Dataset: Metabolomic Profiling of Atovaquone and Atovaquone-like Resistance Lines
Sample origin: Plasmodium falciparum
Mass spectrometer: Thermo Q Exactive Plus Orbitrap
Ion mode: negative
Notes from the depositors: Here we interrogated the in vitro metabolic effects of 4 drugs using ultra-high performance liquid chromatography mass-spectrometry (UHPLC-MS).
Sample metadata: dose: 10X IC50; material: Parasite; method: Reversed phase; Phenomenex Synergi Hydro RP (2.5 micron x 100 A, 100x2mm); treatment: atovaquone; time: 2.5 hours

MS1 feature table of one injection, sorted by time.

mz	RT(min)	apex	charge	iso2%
554.381	18.59	8.9e4	-	-
341.209	18.60	2.2e5	1	-
381.276	18.60	1.7e5	1	-
289.185	18.62	2.6e5	-	-
262.181	18.62	1.3e5	-	-
281.187	18.62	1.1e5	-	-
373.141	18.63	1.1e5	-	-
379.224	18.63	1.0e5	-	-
301.213	18.63	2.8e5	1	-
540.402	18.63	1.8e5	1	-
264.137	18.63	1.0e5	-	-
372.276	18.64	1.7e5	1	-
404.227	18.64	1.3e5	-	-
434.311	18.64	9.8e4	-	-
383.292	18.65	1.6e5	1	-
356.281	18.65	1.4e5	-	-
303.193	18.65	1.2e5	-	-
390.227	18.65	1.2e5	-	-
354.265	18.65	9.4e4	-	-
352.250	18.65	8.7e4	-	-
305.174	18.66	3.4e5	1	-
441.334	18.66	3.2e5	1	-
300.182	18.66	3.2e5	1	-
424.307	18.66	2.8e5	1	-
481.402	18.66	2.8e5	1	-
526.386	18.66	2.6e5	1	-
479.386	18.66	1.9e5	1	-
511.375	18.66	1.8e5	1	-
370.224	18.66	1.7e5	1	-
426.323	18.66	1.5e5	1	-
564.439	18.66	1.0e5	1	-
410.292	18.66	9.7e4	-	-
581.418	18.66	9.2e4	-	-
440.302	18.66	9.1e4	-	-
579.402	18.66	8.8e4	-	-
373.263	18.67	2.3e5	1	32
269.140	18.67	1.8e5	-	-
337.287	18.67	1.2e5	1	-
442.318	18.67	1.0e5	-	-
310.167	18.67	9.3e4	-	-
